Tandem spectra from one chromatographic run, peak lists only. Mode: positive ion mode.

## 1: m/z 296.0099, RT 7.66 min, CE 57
(160.0348,1.000)

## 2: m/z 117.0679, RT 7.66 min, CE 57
(70.0653,0.273); (71.0686,1.000); (72.0809,0.088)

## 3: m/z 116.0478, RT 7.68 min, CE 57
(70.0653,1.000)

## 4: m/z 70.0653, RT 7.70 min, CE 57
(68.0497,0.023); (70.0653,1.000)

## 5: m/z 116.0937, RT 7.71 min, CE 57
(70.0654,1.000)

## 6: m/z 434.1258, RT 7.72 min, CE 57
(160.0347,1.000); (297.0801,0.259); (434.1255,0.243)

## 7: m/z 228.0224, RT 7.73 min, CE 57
(160.0348,1.000)

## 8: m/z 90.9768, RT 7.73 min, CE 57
(54.6915,0.599); (62.4068,0.746); (65.0388,1.000)

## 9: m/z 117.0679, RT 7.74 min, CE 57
(70.0653,0.284); (71.0686,1.000); (72.0809,0.056)

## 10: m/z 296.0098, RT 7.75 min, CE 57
(160.0348,1.000)

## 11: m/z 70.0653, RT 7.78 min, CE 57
(68.0497,0.019); (70.0653,1.000)

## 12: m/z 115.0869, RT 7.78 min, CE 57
(70.0653,1.000)

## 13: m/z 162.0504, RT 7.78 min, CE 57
(56.9035,0.041); (83.8987,0.040); (83.9758,0.050);
(162.0502,1.000)

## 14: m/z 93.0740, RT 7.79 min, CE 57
(60.5386,0.884); (63.9309,0.820); (68.7845,0.974);
(84.4737,1.000)

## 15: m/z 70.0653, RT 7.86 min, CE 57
(68.0497,0.021); (70.0653,1.000)

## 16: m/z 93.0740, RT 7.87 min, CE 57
(57.1497,0.894); (77.5098,1.000)

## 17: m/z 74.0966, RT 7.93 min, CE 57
(56.0498,0.007); (74.0965,1.000)

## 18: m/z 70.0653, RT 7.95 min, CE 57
(68.0497,0.021); (70.0653,1.000)

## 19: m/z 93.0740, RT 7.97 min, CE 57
(71.2927,0.787); (88.5300,1.000)

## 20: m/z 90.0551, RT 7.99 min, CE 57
(72.0811,1.000); (90.0553,0.550)

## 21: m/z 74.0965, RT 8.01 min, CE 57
(56.0498,0.009); (74.0965,1.000)

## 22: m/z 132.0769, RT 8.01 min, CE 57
(69.0702,0.045); (86.0965,1.000)

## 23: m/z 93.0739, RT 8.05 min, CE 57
(64.8868,0.806); (87.8908,0.937); (88.4152,1.000)

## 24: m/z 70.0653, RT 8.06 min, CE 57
(68.0496,0.021); (70.0653,1.000)

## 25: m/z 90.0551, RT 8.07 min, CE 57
(72.0811,1.000); (90.0555,0.731)

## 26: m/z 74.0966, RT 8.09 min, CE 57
(56.0498,0.007); (74.0966,1.000)

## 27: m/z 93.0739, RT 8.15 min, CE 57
(55.8054,1.000); (58.4272,0.797); (66.3653,0.897);
(79.4137,0.824)

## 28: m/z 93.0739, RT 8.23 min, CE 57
(65.5808,1.000); (74.4165,0.780); (83.8971,0.762)

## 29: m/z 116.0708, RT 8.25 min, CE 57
(70.0653,1.000); (116.0709,0.123)

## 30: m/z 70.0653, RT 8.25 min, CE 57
(68.0496,0.023); (70.0653,1.000)

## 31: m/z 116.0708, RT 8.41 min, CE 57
(70.0653,1.000); (116.0708,0.139)

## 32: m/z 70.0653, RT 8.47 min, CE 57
(68.0497,0.023); (70.0653,1.000)

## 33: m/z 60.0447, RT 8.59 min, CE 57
(60.0447,1.000)

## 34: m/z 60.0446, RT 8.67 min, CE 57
(60.0446,1.000); (60.0669,0.008); (60.0809,0.015)

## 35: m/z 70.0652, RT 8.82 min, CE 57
(68.0496,0.021); (70.0653,1.000)

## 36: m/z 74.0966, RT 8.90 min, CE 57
(56.0499,0.025); (74.0966,1.000)

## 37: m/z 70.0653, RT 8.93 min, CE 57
(68.0496,0.021); (70.0653,1.000)

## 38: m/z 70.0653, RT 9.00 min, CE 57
(68.0496,0.021); (70.0653,1.000)

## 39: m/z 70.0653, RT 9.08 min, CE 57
(68.0496,0.021); (70.0653,1.000)

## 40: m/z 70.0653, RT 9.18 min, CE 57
(68.0499,0.018); (70.0653,1.000)

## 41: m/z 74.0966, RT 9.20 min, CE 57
(56.0498,0.019); (74.0966,1.000)

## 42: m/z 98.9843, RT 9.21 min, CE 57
(98.9844,1.000)

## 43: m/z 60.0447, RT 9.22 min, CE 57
(54.3658,0.012); (60.0447,1.000)

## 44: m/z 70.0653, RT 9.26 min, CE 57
(68.0497,0.017); (70.0653,1.000)

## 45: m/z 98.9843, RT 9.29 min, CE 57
(57.9351,0.005); (98.9844,1.000)

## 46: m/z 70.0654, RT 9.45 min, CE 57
(68.0497,0.021); (70.0653,1.000)

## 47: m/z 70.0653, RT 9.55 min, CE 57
(68.0497,0.020); (70.0653,1.000)

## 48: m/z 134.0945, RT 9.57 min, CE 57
(70.0653,0.351); (71.0686,1.000); (117.0744,0.224)

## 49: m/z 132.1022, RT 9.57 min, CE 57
(70.0653,1.000); (86.0965,0.096); (116.0708,0.208)

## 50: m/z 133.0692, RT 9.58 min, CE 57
(70.0653,1.000); (116.0708,0.180)

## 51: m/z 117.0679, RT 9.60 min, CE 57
(70.0653,0.268); (71.0686,1.000)

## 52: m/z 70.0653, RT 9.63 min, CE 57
(68.0497,0.022); (70.0653,1.000)

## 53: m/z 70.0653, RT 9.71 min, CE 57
(68.0497,0.018); (70.0653,1.000)

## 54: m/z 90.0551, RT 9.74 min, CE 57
(72.0808,1.000)

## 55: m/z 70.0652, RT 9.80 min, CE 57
(68.0496,0.018); (70.0653,1.000)

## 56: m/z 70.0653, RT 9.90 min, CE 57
(68.0496,0.019); (70.0653,1.000)

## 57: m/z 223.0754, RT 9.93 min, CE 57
(53.0388,0.357); (81.0448,1.000); (82.0526,0.390);
(100.0217,0.803); (122.0270,0.399); (146.0281,0.370);
(188.0369,0.479); (215.8524,0.355); (223.0753,0.453)

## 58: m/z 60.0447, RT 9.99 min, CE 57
(60.0447,1.000); (60.0557,0.136); (60.0809,0.031)

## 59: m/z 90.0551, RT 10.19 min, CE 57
(72.0810,1.000); (90.0549,0.389)

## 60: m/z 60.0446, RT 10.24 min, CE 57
(60.0447,1.000); (60.0809,0.035)

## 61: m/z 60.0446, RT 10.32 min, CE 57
(59.1668,0.013); (60.0447,1.000); (60.0558,0.142);
(60.0810,0.057)

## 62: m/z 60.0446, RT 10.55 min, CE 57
(51.0622,0.009); (53.9318,0.011); (54.5583,0.010);
(57.0072,0.011); (60.0446,1.000)

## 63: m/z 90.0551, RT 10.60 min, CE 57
(72.0808,1.000); (90.0548,0.737)

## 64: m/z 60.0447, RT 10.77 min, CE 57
(60.0447,1.000); (60.0558,0.131); (60.0811,0.058)

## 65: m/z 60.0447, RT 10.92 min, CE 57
(60.0447,1.000); (60.0811,0.066)

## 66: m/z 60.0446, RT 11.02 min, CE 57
(60.0447,1.000); (60.0810,0.049)

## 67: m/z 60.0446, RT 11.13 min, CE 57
(60.0446,1.000); (60.0811,0.070)

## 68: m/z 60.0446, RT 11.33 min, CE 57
(60.0447,1.000); (60.0811,0.070)

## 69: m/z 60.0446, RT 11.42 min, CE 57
(60.0447,1.000); (60.0810,0.076)

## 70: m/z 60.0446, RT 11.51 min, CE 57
(60.0447,1.000); (60.0811,0.101)

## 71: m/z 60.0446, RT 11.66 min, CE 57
(60.0447,1.000); (60.0810,0.079)

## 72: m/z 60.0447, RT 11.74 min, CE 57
(60.0447,1.000); (60.0810,0.074)

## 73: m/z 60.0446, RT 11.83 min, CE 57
(60.0447,1.000); (60.0810,0.064)

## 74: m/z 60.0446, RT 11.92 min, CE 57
(60.0447,1.000); (60.0810,0.060)

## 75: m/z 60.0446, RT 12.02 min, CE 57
(60.0447,1.000); (60.0810,0.047)

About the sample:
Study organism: Eggerthella lenta
Mass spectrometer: Thermo Q Exactive HF hybrid Orbitrap
Run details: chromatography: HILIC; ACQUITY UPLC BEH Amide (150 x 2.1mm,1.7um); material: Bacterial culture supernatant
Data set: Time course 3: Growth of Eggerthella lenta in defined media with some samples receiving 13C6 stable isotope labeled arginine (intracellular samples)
